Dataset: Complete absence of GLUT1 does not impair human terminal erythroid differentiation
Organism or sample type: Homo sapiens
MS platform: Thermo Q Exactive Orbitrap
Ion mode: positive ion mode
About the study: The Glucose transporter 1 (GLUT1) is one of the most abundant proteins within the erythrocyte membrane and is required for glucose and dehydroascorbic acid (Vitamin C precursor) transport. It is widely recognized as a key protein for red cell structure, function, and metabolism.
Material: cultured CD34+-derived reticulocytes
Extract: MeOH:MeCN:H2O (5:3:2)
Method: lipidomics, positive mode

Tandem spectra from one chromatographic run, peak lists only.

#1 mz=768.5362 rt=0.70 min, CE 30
768.5302 65
627.1418 20
571.3376 22
560.7493 23
432.3274 20
414.8656 21
385.2688 31
381.2293 20
313.8908 27
305.0241 24
111.0980 19
102.0920 100
77.0424 16

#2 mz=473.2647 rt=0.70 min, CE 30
273.9769 6
206.7767 7
205.7632 6
172.0836 6
92.1044 7
59.0613 100

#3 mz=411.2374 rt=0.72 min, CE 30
411.2366 100
115.0192 29
92.1032 65
70.9614 24

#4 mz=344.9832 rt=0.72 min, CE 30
318.0428 18
262.9795 26
222.8361 18
104.9929 100

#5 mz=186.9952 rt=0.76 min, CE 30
140.9943 3
127.0872 3
104.9927 100
98.9848 6
96.0487 3
92.1038 7
75.9108 2
59.9068 2

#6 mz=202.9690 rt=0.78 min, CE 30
179.9787 14
179.0762 16
173.0356 7
161.0654 17
137.0294 51
120.9659 19
119.0190 100
101.0087 26
92.1064 9
92.1016 10

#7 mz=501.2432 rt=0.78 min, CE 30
419.2383 100
340.8025 30
264.8948 28
119.0737 24
98.1030 27
93.0808 28
92.1033 33
58.9166 21
56.0651 23

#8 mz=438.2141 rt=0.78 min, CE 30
241.5948 76
168.7403 64
103.3959 67
92.1038 100
64.7655 51
50.0245 51

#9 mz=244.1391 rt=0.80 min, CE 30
203.1126 4
184.0819 7
179.0760 44
179.0402 7
161.0658 92
160.0453 17
154.1430 3
143.0556 3
142.0349 66
137.0296 30
124.0244 7
119.0191 100
101.0087 27
92.1027 4

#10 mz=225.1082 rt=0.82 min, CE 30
184.0819 3
179.0762 24
168.1869 3
165.0504 4
161.0658 40
160.0453 28
143.0548 3
142.0349 100
137.0295 17
124.0244 10
119.0190 54
101.0087 15
92.1012 2

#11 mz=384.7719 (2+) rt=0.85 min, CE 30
585.3729 19
544.0543 11
512.6606 10
485.2784 13
424.9156 10
384.7710 38
334.7268 23
234.1772 17
132.9266 9
102.0917 100
92.1033 39
89.7647 9
60.9399 10

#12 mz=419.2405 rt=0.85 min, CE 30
419.2414 100
228.1980 20
209.1170 31
185.0492 18
146.1664 18
135.0800 30
97.9145 19
94.1075 20
92.1058 20
92.1010 39
78.0854 16

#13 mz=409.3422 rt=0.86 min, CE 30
357.2776 100
301.5982 80
193.5945 89
149.4156 79
127.7068 65
121.6813 74
76.9878 67
75.7862 73
68.4640 74
61.4793 67
53.7799 67

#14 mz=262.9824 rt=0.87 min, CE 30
186.8940 11
179.0764 58
161.0656 100
137.0292 23
136.8805 11
122.9275 12
121.8626 10
119.0194 81
116.0711 23
104.9929 33
101.0088 19
92.1051 11
73.1062 9

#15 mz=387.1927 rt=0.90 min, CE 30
359.5642 71
331.1298 100
320.2780 65
311.2753 71
58.1681 54

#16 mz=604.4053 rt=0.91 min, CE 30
417.2548 23
305.2116 29
249.1486 54
242.9690 21
219.1745 100
193.0875 26
163.1114 43
137.9672 21
92.1059 36
92.1006 51
67.0666 21
64.9235 23
63.9548 23

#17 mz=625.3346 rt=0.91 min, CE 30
625.3288 100
275.9541 24
214.7902 23
92.1023 55

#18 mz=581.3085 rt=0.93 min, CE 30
581.3090 100
453.1703 18
183.1841 16
152.8084 16
139.0783 17
92.1020 42
62.0269 15

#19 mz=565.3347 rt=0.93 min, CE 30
565.3347 100
139.0648 12
92.1030 33
88.0618 11

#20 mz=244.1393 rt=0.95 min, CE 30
184.0817 8
179.0761 47
179.0407 3
161.0657 93
161.0290 4
160.0450 19
143.0549 4
142.0349 59
137.0294 23
124.0246 9
119.0191 100
109.0769 2
101.0087 26

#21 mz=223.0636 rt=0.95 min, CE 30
223.0634 100
149.0235 38
116.1535 27
98.9757 31
92.1033 58

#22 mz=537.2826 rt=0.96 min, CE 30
537.2831 100
286.0263 22
282.7018 22
103.9210 18
92.1059 29
92.1011 33
56.0867 16
54.9884 15

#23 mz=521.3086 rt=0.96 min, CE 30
521.3090 100
459.4413 17
240.8162 16
92.1034 15
50.9833 11

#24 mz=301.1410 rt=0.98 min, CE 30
240.2320 100
136.9402 53
92.4592 26
76.1250 27
75.8564 26
57.2093 28
55.0070 26
50.8653 27

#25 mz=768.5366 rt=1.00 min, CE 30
768.5331 100
206.8230 49
184.1698 41
102.0916 78
92.1045 72
89.1199 38
67.9506 43
57.9779 36

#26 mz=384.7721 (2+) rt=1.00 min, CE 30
447.6114 36
406.5677 39
384.7696 100
218.2088 36
150.0427 34
138.6363 34
102.0919 96
92.1034 35

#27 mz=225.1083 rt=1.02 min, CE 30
184.0819 3
179.0761 21
165.0515 4
161.0656 38
160.0452 24
142.0349 100
137.0294 19
124.0243 11
119.0191 70
101.0087 17
92.1020 2

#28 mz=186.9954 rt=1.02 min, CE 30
137.8900 15
137.8792 13
104.9928 100
98.9844 14

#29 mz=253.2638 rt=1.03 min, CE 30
253.2635 100
95.0859 3
67.0548 2
59.0613 2

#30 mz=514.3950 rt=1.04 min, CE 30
424.3731 70
267.9060 74
92.1030 99
89.0597 100

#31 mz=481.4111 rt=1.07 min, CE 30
200.0924 8
110.0807 8
59.0612 100
54.9342 6

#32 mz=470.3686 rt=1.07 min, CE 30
458.4586 74
128.0470 73
115.9333 88
89.0603 100

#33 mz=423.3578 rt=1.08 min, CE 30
377.2721 96
292.7607 100
267.0481 98
118.8979 86
103.1380 79

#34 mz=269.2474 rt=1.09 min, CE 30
266.1260 98
235.6579 100
148.6094 80
141.3205 93
116.9635 77
115.8130 76
108.7932 75
83.6700 77
80.1987 86
78.3683 79

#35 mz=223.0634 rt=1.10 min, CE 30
223.0641 100
207.0324 50
159.0500 37
157.9619 35
149.0233 68
98.9760 59
92.1047 41
69.0614 27

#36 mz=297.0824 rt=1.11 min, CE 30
283.0297 57
256.2631 46
126.8917 28
100.0347 26
92.1049 45
59.0611 100

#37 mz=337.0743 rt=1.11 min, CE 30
337.0750 100
127.1427 64
125.3909 55
115.1181 71
91.7591 51
85.5546 68
50.3814 39

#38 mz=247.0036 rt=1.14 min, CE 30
183.8708 23
104.9926 100
58.9854 18
50.9530 17

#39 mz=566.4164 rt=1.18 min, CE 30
517.6621 24
279.6883 21
217.8981 19
93.0129 21
92.1005 35
59.0611 100

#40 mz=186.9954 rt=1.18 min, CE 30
104.9927 100
98.9850 20
83.4247 17
71.6677 17

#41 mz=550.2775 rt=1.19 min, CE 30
261.3612 100
108.7500 79
107.6488 78
104.9820 88
60.6228 67
55.9422 74

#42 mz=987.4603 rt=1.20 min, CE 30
884.9621 48
855.8542 48
792.6657 45
769.0486 44
693.2285 46
509.7601 48
429.1593 48
346.1044 46
246.8284 35
180.0972 40
104.9880 40
92.1020 100

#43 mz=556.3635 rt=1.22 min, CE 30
491.0042 92
231.1004 96
207.7590 90
159.8488 93
121.8699 80
89.0604 100

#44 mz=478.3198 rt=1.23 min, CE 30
478.3212 100
390.8411 4
251.1641 13
209.1169 57
187.8614 4
135.0806 23
92.1061 4
92.1010 6
62.9497 3

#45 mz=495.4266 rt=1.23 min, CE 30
92.1042 2
59.0612 100

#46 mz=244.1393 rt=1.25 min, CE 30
184.0820 4
179.9778 3
179.0763 46
179.0400 3
161.0657 84
160.0453 16
143.0552 4
142.0348 58
137.0295 25
124.0245 7
119.0191 100
101.0087 22
92.1048 3

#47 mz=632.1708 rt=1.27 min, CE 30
632.1718 100
581.3049 69
446.7981 61
338.1828 62
65.0825 57

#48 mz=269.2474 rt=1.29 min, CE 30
129.1017 37
104.9925 100
95.0857 54
81.0706 38
70.0309 45

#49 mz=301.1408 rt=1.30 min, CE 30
301.1400 100
282.9421 41
240.2287 48
143.9161 36
92.1025 67

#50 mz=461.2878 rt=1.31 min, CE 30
461.2862 43
258.9437 31
209.1167 100
165.8346 34
135.1478 30
135.0795 32
59.0614 76
50.9064 25

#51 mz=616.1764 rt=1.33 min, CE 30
616.1722 100
557.1597 89
347.0438 64
117.8765 47
81.0465 58
54.9246 39
